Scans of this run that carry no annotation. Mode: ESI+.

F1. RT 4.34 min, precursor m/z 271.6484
8–33 %: 205.110 | > 33 %: 157.100 187.110 210.116 240.126 249.129 251.129 258.133 260.137 269.146

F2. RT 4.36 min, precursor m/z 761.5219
8–33 %: 253.203 291.200 315.231 328.237 346.249 363.258 429.252 759.346 | > 33 %: 327.231 345.242

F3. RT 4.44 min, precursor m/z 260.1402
> 33 %: 153.078 169.094 209.088 213.093 220.110 240.125 249.120 250.136 258.138 260.137

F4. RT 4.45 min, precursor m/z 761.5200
8–33 %: 159.114 281.227 299.243 344.241 364.250 744.181 761.521 | > 33 %: 327.231 345.243 363.251

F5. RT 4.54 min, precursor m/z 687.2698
8–33 %: 300.144 303.167 397.106 589.300 590.310 591.316 592.315 687.270 | > 33 %: 180.101 299.139

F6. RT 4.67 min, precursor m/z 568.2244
≤ 8 %: 430.232 465.249 | 8–33 %: 393.209 429.232 447.241 528.200 546.213 | > 33 %: 411.222 527.200 545.207

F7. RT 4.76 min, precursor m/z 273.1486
8–33 %: 178.009 191.110 223.155 230.089 237.178 258.125 262.269 | > 33 %: 223.119 241.122 271.151

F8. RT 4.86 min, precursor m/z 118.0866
8–33 %: 89.014 115.056 | > 33 %: 118.089

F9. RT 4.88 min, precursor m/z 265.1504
> 33 %: 137.052 187.091 206.109 215.116 223.120 224.125 233.132 245.206 254.145 263.154

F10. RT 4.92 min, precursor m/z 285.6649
8–33 %: 171.035 200.119 215.118 | > 33 %: 224.126 233.129 242.137 251.140 260.144 263.151 272.154

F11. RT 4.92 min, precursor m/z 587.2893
8–33 %: 344.181 390.182 404.196 464.220 465.225 | > 33 %: 343.165 462.202 463.205 585.252 587.284

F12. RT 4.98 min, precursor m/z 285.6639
8–33 %: 206.113 263.148 283.160 | > 33 %: 215.118 224.125 233.128 242.134 251.139 260.148 272.157

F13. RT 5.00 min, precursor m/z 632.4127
8–33 %: 355.266 356.266 373.274 391.275 411.217 430.234 | > 33 %: 429.231 447.240 465.252 632.415

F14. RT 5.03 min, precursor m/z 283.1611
8–33 %: 81.072 147.078 206.113 283.160 | > 33 %: 215.120 224.125 233.130 242.134 251.141 260.143

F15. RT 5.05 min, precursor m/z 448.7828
8–33 %: 356.268 411.217 419.265 429.239 437.281 | > 33 %: 355.264 373.275 401.256 410.257 447.242

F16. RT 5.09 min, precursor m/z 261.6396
8–33 %: 131.100 132.992 171.126 173.089 200.094 223.111 243.282 | > 33 %: 232.122 241.128 250.126

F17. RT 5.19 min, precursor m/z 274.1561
> 33 %: 176.075 185.083 215.117 224.124 236.136 239.111 255.167 263.140 272.150 272.180

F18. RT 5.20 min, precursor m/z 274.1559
8–33 %: 195.141 215.121 237.092 245.136 262.861 | > 33 %: 224.127 233.131 260.140 263.152 272.156

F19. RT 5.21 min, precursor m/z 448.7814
8–33 %: 161.133 173.130 355.256 429.232 437.773 446.785 447.280 | > 33 %: 437.275 446.278 447.243

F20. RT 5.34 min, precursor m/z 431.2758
8–33 %: 142.076 259.134 348.278 355.264 377.256 413.310 429.223 429.311 | > 33 %: 429.262 431.272

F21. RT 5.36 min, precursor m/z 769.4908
≤ 8 %: 81.073 123.116 137.132 209.153 391.283 407.278 | 8–33 %: 280.234 355.262 373.274 | > 33 %: 279.231

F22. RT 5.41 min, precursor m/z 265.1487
8–33 %: 85.063 215.120 223.115 233.126 241.126 251.150 | > 33 %: 214.115 224.125 232.121 242.135

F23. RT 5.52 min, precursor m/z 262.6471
8–33 %: 133.100 215.120 233.129 235.094 236.133 241.128 251.139 261.127 | > 33 %: 224.125 242.135

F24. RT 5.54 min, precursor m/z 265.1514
8–33 %: 159.114 169.074 215.120 245.141 251.139 265.150 | > 33 %: 224.125 233.131 242.136 254.143

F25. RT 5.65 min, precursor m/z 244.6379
≤ 8 %: 170.080 183.090 | 8–33 %: 197.105 215.117 234.129 235.122 242.097 | > 33 %: 224.124 233.129 242.136

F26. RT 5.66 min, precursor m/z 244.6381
8–33 %: 81.070 130.075 150.105 168.079 196.089 215.121 234.136 | > 33 %: 224.124 233.131 242.134

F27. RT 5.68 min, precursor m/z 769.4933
≤ 8 %: 280.236 337.251 338.253 357.269 392.288 | 8–33 %: 356.267 374.277 | > 33 %: 279.230 355.262 373.272

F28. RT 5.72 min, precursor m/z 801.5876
≤ 8 %: 245.153 391.213 413.267 801.590 | 8–33 %: 327.268 356.265 374.277 391.284 | > 33 %: 355.261 373.275

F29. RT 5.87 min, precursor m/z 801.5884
8–33 %: 356.268 373.276 389.268 391.283 410.297 414.269 | > 33 %: 355.262 357.276 409.293 413.265

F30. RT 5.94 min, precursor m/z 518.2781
8–33 %: 429.229 465.251 516.363 | > 33 %: 413.232 431.247 449.256 467.271 477.260 495.261 496.267

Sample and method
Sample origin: Mus musculus
Mass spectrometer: maXis
Preparation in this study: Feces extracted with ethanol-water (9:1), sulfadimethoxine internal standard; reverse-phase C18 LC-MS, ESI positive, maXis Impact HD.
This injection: antibiotics: none; strain: FVB; material: feces; health: NASH driven HCC, TGFbRflox/flox; extract: ethanol-water (9:1); treatment: high-fat diet; method: reverse phase C18, ESI positive, maXis Impact HD; time: 5 months
Project: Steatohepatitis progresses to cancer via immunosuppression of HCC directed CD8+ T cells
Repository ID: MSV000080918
